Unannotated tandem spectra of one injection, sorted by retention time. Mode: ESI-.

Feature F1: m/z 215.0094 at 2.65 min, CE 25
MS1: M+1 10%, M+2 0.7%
peakList <- data.frame(m_z = c(214.9609, 214.9703, 215.0093, 215.0588, 215.0715, 215.1279),
  rel_int = c(1, 1, 100, 1, 1, 1))

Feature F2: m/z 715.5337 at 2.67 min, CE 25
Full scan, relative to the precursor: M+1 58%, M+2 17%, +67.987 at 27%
peakList <- data.frame(m_z = c(227.1717, 279.2324, 280.2367, 715.5338),
  rel_int = c(3, 100, 5, 21))

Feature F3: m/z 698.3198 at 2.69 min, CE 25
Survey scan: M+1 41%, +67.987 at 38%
peakList <- data.frame(m_z = c(118.9653, 146.9602, 174.9554, 227.2148),
  rel_int = c(3, 23, 100, 3))

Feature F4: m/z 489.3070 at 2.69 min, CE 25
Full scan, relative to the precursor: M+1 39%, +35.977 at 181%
peakList <- data.frame(m_z = c(169.1599, 196.0384, 210.9488, 228.9589, 243.1145, 281.2486, 283.1103, 295.2646, 301.2207, 323.2625, 342.2443, 392.7162, 443.1624, 461.1808),
  rel_int = c(10, 20, 22, 15, 36, 76, 36, 100, 11, 10, 36, 10, 9, 32))

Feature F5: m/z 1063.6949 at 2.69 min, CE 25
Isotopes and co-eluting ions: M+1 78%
peakList <- data.frame(m_z = c(110.9331, 146.1540, 224.0670, 242.0804, 255.2328, 283.2645, 313.0650, 480.3097, 508.3405, 540.3317, 547.3973, 568.3626),
  rel_int = c(3, 3, 4, 3, 34, 39, 3, 97, 100, 7, 3, 8))

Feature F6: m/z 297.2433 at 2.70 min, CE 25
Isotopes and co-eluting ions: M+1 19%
peakList <- data.frame(m_z = c(227.7593, 297.2433),
  rel_int = c(1, 100))

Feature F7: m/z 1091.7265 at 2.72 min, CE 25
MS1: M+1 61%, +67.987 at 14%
peakList <- data.frame(m_z = c(224.0689, 283.2642, 508.3406, 568.3627),
  rel_int = c(3, 36, 100, 8))

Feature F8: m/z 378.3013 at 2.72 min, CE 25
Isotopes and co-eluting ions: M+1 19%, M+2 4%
peakList <- data.frame(m_z = c(99.9247, 100.9247, 115.9198, 116.0707, 116.9275, 117.9273, 334.3101, 378.3013),
  rel_int = c(11, 1, 1, 42, 2, 1, 3, 100))

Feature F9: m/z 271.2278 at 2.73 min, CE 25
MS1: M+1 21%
peakList <- data.frame(m_z = c(225.2220, 271.2277),
  rel_int = c(11, 100))

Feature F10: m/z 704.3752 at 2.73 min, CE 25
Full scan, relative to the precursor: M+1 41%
peakList <- data.frame(m_z = c(99.9248, 112.9846, 115.9197, 116.9278, 180.9724, 277.1210, 301.2213, 359.1342, 377.1427, 391.1219, 409.1469, 423.1267, 427.1582, 508.3399),
  rel_int = c(24, 100, 20, 14, 11, 4, 10, 3, 68, 6, 4, 5, 38, 6))

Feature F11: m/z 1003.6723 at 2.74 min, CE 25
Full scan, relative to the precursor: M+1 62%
peakList <- data.frame(m_z = c(196.0377, 282.2535, 283.2641, 301.2297, 479.2997, 480.2277, 480.3094, 480.3917),
  rel_int = c(2, 2, 100, 3, 3, 3, 94, 2))

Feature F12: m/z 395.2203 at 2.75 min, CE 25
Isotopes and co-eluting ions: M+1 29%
peakList <- data.frame(m_z = c(88.0394, 228.0066, 228.0283, 229.1959, 283.2430, 301.2267, 326.2698, 327.2332, 327.2743, 337.0045, 395.2186),
  rel_int = c(4, 4, 3, 8, 50, 3, 2, 100, 33, 2, 46))

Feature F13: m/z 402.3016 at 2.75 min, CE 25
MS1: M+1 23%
peakList <- data.frame(m_z = c(88.0393, 99.9246, 116.0707, 116.9273, 301.2151, 317.3375, 340.0571, 402.3014),
  rel_int = c(34, 1, 33, 2, 2, 1, 1, 100))

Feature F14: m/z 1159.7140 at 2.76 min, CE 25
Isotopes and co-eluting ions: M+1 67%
peakList <- data.frame(m_z = c(112.9846, 283.2642, 301.2365, 508.3384),
  rel_int = c(100, 7, 2, 23))

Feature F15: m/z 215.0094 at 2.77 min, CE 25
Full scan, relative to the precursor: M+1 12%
peakList <- data.frame(m_z = c(214.9597, 215.0093, 215.0486, 215.0575, 215.1264),
  rel_int = c(1, 100, 1, 1, 1))

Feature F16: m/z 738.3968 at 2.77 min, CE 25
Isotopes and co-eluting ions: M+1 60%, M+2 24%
peakList <- data.frame(m_z = c(99.9248, 115.9198, 116.9278, 215.0096, 221.9982, 374.1336, 375.1408, 392.1450, 406.1234, 410.1552, 411.1650, 424.1357, 425.1429, 738.3959),
  rel_int = c(100, 42, 23, 26, 6, 13, 9, 9, 14, 87, 16, 25, 10, 83))

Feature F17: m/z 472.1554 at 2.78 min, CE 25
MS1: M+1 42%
peakList <- data.frame(m_z = c(99.9248, 100.9326, 115.9198, 116.9280, 144.9226, 161.8943, 164.0707, 227.1917, 283.2634, 301.2339, 366.7250, 426.3018, 427.1598, 428.1785),
  rel_int = c(74, 11, 100, 11, 26, 5, 8, 13, 6, 7, 5, 41, 36, 13))

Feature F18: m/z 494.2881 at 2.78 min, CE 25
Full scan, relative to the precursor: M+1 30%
peakList <- data.frame(m_z = c(147.0439, 164.0709, 269.2479, 283.2647, 301.2142, 426.3022),
  rel_int = c(3, 17, 9, 15, 2, 100))

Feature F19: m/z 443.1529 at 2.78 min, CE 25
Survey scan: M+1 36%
peakList <- data.frame(m_z = c(99.9248, 113.0234, 115.9198, 116.9277, 325.7443, 356.9964, 375.1432, 411.1659, 425.1410),
  rel_int = c(59, 11, 100, 61, 8, 7, 24, 32, 18))

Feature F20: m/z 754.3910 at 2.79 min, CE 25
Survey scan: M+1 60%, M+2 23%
peakList <- data.frame(m_z = c(99.9247, 100.9328, 115.9197, 116.9276, 142.9432, 220.9900, 239.0020, 252.0091, 409.1471, 423.1269, 427.1582, 427.3006, 441.1369),
  rel_int = c(45, 3, 47, 19, 3, 2, 5, 3, 11, 11, 100, 3, 3))

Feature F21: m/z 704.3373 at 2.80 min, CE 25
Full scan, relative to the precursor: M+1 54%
peakList <- data.frame(m_z = c(99.9248, 112.9846, 115.9199, 180.9725, 301.2163, 304.9114, 377.1432, 427.1596, 508.3429),
  rel_int = c(8, 100, 5, 8, 6, 2, 20, 9, 4))

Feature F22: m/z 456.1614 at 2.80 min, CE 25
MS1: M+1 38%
peakList <- data.frame(m_z = c(99.9248, 115.9196, 115.9627, 116.9274, 135.1598, 144.9082, 201.2332, 211.2314, 348.3258, 389.0228, 449.8390),
  rel_int = c(100, 38, 9, 25, 9, 9, 10, 8, 10, 8, 9))

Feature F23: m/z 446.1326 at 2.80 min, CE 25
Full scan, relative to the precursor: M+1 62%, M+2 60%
peakList <- data.frame(m_z = c(99.9248, 115.9197, 116.0711, 116.9279, 118.8988, 134.8939, 150.8894, 168.0434, 227.7474, 227.7691, 301.2128, 378.3018, 410.1561, 446.1343),
  rel_int = c(6, 8, 3, 8, 100, 7, 4, 3, 4, 5, 4, 13, 7, 26))

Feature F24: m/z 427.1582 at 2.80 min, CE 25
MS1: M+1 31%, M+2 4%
peakList <- data.frame(m_z = c(99.9247, 100.9326, 115.9197, 116.9276, 147.0444, 148.0475, 164.0709, 165.0745, 220.9903, 239.0015, 383.3137, 409.1472, 423.1282, 427.1593),
  rel_int = c(89, 17, 100, 40, 10, 4, 54, 26, 4, 8, 5, 13, 12, 79))

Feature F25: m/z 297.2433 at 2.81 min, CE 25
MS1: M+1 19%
peakList <- data.frame(m_z = c(251.2378, 297.2435),
  rel_int = c(8, 100))

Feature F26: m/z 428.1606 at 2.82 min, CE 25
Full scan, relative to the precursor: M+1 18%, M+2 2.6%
peakList <- data.frame(m_z = c(99.9247, 100.9249, 100.9326, 101.9328, 115.9197, 116.9199, 116.9278, 117.9276, 164.0709, 165.0743, 166.0764, 410.1507, 424.1309, 428.1610),
  rel_int = c(100, 28, 8, 4, 69, 28, 24, 12, 11, 9, 4, 12, 10, 78))

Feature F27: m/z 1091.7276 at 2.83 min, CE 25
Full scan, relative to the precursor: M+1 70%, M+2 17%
peakList <- data.frame(m_z = c(224.0693, 283.2642, 508.3408, 568.3625),
  rel_int = c(3, 35, 100, 8))

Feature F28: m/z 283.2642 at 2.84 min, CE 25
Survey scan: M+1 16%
peakList <- data.frame(m_z = c(283.1689, 283.1912, 283.2664),
  rel_int = c(1, 3, 100))

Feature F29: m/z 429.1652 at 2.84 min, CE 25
peakList <- data.frame(m_z = c(99.9248, 100.9249, 100.9322, 101.9230, 115.9197, 116.9194, 116.9275, 117.9178, 117.9269, 118.9251, 172.9545, 411.1513, 425.1301, 429.1605),
  rel_int = c(100, 62, 8, 37, 70, 43, 24, 40, 16, 15, 14, 16, 17, 100))

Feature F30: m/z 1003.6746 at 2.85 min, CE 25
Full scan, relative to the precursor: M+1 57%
peakList <- data.frame(m_z = c(196.0374, 283.2641, 480.3093),
  rel_int = c(6, 73, 100))

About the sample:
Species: Mus musculus
MS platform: Thermo Q Exactive Plus Orbitrap
Material: liver
Method: negative mode, reversed phase C18
Treatment: 24 h fasting, no NAC
Genotype: wild type
This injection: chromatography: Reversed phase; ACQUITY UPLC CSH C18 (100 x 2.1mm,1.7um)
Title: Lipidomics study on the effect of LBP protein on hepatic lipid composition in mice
